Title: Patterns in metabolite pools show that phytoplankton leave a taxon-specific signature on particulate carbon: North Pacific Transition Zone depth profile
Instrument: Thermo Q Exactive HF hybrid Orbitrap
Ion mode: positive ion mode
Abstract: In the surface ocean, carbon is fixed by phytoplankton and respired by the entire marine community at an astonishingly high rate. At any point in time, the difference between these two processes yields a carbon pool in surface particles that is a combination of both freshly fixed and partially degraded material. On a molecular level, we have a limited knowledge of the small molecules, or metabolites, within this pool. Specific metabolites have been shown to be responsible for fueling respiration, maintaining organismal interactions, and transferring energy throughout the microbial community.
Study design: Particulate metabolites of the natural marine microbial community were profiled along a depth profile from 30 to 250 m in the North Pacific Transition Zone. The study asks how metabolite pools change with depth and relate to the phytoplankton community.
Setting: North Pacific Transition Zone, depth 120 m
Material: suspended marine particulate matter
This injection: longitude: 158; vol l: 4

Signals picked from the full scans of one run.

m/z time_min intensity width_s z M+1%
495.063 10.83 2.4e5 47 - -
720.055 10.83 2.2e5 48 - -
552.060 10.85 2.7e6 45 - -
338.050 10.85 2.6e6 52 - -
551.062 10.85 1.8e6 46 - -
179.040 10.85 1.7e6 51 - -
555.056 10.85 1.4e6 45 1 53
872.077 10.85 8.0e5 32 - -
285.047 10.85 7.3e5 52 - -
391.053 10.85 7.0e5 51 - -
419.552 10.85 5.5e5 41 - -
287.044 10.85 5.1e5 49 - -
442.060 10.85 4.6e5 49 - -
549.065 10.85 3.8e5 33 - -
337.051 10.85 2.7e5 49 - -
713.566 10.85 2.6e5 33 - -
714.565 10.85 2.5e5 33 1 67
186.160 10.86 5.8e5 5 - -
84.081 10.86 5.4e5 8 - -
115.123 10.86 3.6e5 4 - -
104.107 10.88 1.4e7 4 1 6
116.118 10.88 1.7e6 5 1 8
101.108 10.88 8.7e5 4 - -
87.092 10.88 8.0e5 4 - -
130.098 10.88 6.5e5 5 - -
144.113 10.88 3.4e5 4 - -
126.103 10.88 2.9e5 4 - -
73.077 10.89 1.2e6 4 - -
85.077 10.89 6.3e5 4 - -
99.092 10.89 5.3e5 5 - -
128.118 10.89 4.7e5 5 - -
103.087 10.89 4.6e5 4 - -
151.087 10.89 3.2e5 4 - -
88.087 10.89 2.5e5 4 - -
194.010 10.91 6.7e6 38 1 11
114.559 10.91 1.5e6 26 - -
152.983 10.91 1.5e6 17 1 12
207.983 10.91 1.3e6 33 1 11
60.064 10.91 1.1e6 4 - -
71.061 10.91 1.1e6 4 - -
95.044 10.91 1.0e6 14 - -
289.929 10.91 8.0e5 17 1 27
94.546 10.91 7.8e5 16 - -
183.983 10.91 6.9e5 33 1 13
166.957 10.91 6.4e5 21 1 12
181.986 10.91 6.0e5 33 1 16
219.960 10.91 5.9e5 41 1 11
164.960 10.91 5.6e5 17 1 13
287.932 10.91 5.5e5 12 1 30
170.994 10.91 4.7e5 29 1 14
86.072 10.91 4.7e5 5 - -
217.963 10.91 3.8e5 30 - -
60.058 10.91 3.4e5 4 - -
103.051 10.91 3.1e5 12 - -
73.532 10.91 2.9e5 14 - -
156.978 10.91 2.8e5 17 - -
236.987 10.91 2.4e5 28 - -
198.011 10.92 1.3e6 18 1 7
198.004 10.92 1.3e6 41 - -
205.986 10.92 1.1e6 34 1 14
170.010 10.92 4.3e5 33 1 13
156.984 10.92 3.9e5 17 - -
115.557 10.94 2.5e5 28 - -
870.080 10.95 3.0e5 32 - -
104.082 10.95 2.7e5 6 - -
84.081 10.97 4.8e5 7 - -
179.074 10.97 3.0e5 8 - -
503.051 10.97 3.0e5 47 - -
118.086 11.00 4.0e5 6 - -
662.061 11.00 2.2e5 42 - -
177.043 11.01 1.7e6 58 - -
181.038 11.01 5.9e5 52 - -
450.048 11.01 3.3e5 49 - -
713.066 11.03 1.9e7 52 1 14
717.061 11.03 8.0e6 52 1 8
340.047 11.03 2.2e6 52 - -
446.054 11.03 1.6e6 47 1 24
444.057 11.03 1.3e6 48 - -
336.053 11.03 1.3e6 56 - -
550.063 11.03 9.9e5 46 - -
499.057 11.03 8.8e5 47 - -
497.060 11.03 6.8e5 48 - -
501.054 11.03 6.5e5 48 - -
339.048 11.03 5.6e5 41 - -
608.059 11.03 4.8e5 36 - -
604.065 11.03 4.5e5 34 - -
417.555 11.03 3.9e5 41 - -
420.550 11.03 3.9e5 41 - -
395.047 11.03 3.6e5 46 - -
603.066 11.03 3.0e5 34 - -
660.063 11.03 2.9e5 51 - -
723.052 11.03 2.7e5 49 - -
364.552 11.03 2.7e5 37 - -
366.549 11.03 2.6e5 34 - -
553.558 11.03 2.5e5 35 - -
605.063 11.05 7.6e5 34 - -
607.060 11.05 7.5e5 34 - -
283.050 11.05 4.6e5 52 - -
609.057 11.05 4.2e5 34 - -
552.559 11.05 2.6e5 44 - -
712.568 11.05 2.2e5 34 - -
132.077 11.11 1.2e6 5 1 4
257.990 11.11 3.9e5 5 1 22
84.064 11.11 3.3e5 20 - -
176.092 11.11 2.9e5 5 - -
88.076 11.11 2.7e5 5 - -
93.074 11.12 1.5e6 6 1 2
186.028 11.12 5.0e5 34 1 7
185.031 11.12 3.3e5 53 - -
141.006 11.14 1.7e6 40 1 13
198.997 11.14 4.9e5 28 - -
159.017 11.14 4.3e5 42 1 14
200.994 11.14 3.2e5 22 1 20
64.016 11.14 2.8e5 22 - -
110.072 11.14 2.8e5 98 - -
190.107 11.14 2.2e5 5 - -
62.061 11.15 1.6e7 21 1 3
182.033 11.15 1.2e7 53 1 10
157.074 11.15 1.7e6 8 1 6
111.069 11.15 4.5e5 8 - -
129.066 11.15 2.3e5 14 - -
258.110 11.17 1.4e6 9 1 9
240.023 11.17 7.1e5 100 1 19
312.041 11.17 5.8e5 31 - -
126.066 11.17 3.6e5 5 - -
125.071 11.17 3.4e5 9 - -
111.056 11.17 2.9e5 8 - -
193.053 11.17 2.2e5 6 - -
153.033 11.18 2.3e5 204 - -
102.128 11.20 4.4e5 10 - -
63.065 11.20 3.5e5 7 - -
126.066 11.24 3.9e5 9 - -
126.022 11.26 9.3e5 14 1 3
218.139 11.26 4.6e5 7 1 10
82.014 11.33 6.9e5 19 - -
97.076 11.35 2.3e5 64 - -
126.066 11.36 4.0e5 5 - -
132.102 11.44 4.0e5 25 1 8
209.048 11.45 4.2e5 9 1 9
61.040 11.48 1.1e6 43 - -
114.092 11.50 4.6e5 155 - -
147.076 11.52 2.2e6 10 1 6
130.050 11.52 1.4e6 10 1 6
132.102 11.52 4.2e5 89 - -
101.071 11.52 3.8e5 206 - -
275.091 11.52 2.9e5 117 - -
84.045 11.52 2.7e5 11 - -
90.092 11.53 5.9e5 38 - -
125.071 11.55 4.5e5 249 - -
186.124 11.56 3.8e5 208 - -
194.118 11.58 3.2e5 654 - -
111.056 11.58 2.9e5 24 - -
112.087 11.61 1.1e6 202 - -
88.076 11.61 3.5e5 30 - -
95.061 11.62 2.3e6 202 - -
126.066 11.62 4.4e5 59 - -
212.095 11.64 2.0e7 94 1 7
365.093 11.64 3.6e5 9 1 32
372.190 11.65 1.5e6 9 - -
360.150 11.65 1.4e6 9 1 17
104.071 11.65 5.4e5 36 - -
377.133 11.65 3.4e5 10 1 16
171.113 11.67 1.4e6 205 - -
124.087 11.67 8.1e5 208 - -
99.056 11.67 3.5e5 42 - -
178.123 11.67 2.4e5 27 1 18
102.128 11.68 1.8e6 57 1 7
333.129 11.68 4.3e5 8 1 17
207.073 11.68 2.7e5 191 - -
84.081 11.76 6.9e5 115 - -
84.064 11.76 3.6e5 166 - -
90.055 11.79 3.1e6 9 1 4
90.092 11.86 5.4e5 11 - -
88.076 11.86 3.5e5 18 - -
104.071 11.88 8.5e5 20 1 5
125.082 11.89 2.5e5 195 - -
99.056 11.92 3.5e5 54 - -
118.061 11.95 2.3e5 10 - -
61.040 11.98 1.0e6 29 - -
148.060 12.00 1.5e6 7 1 5
90.092 12.03 5.3e5 16 - -
227.018 12.03 2.6e5 201 - -
76.040 12.04 2.5e5 9 - -
88.113 12.09 2.7e6 39 1 6
119.090 12.09 3.8e5 117 1 11
82.014 12.10 7.5e5 59 - -
183.028 12.19 1.2e6 201 - -
353.055 12.21 1.5e6 13 1 12
179.054 12.22 4.2e5 204 - -
239.021 12.30 7.2e5 201 - -
314.997 12.30 3.5e5 201 - -
61.040 12.36 9.5e5 12 - -
64.016 12.38 3.3e5 108 - -
88.076 12.39 3.7e5 82 - -
151.035 12.41 1.5e6 204 - -
192.062 12.41 6.9e5 204 - -
167.068 12.41 3.6e5 204 - -
111.056 12.41 3.0e5 24 - -
84.045 12.42 3.1e5 8 - -
148.060 12.44 2.3e6 8 1 5
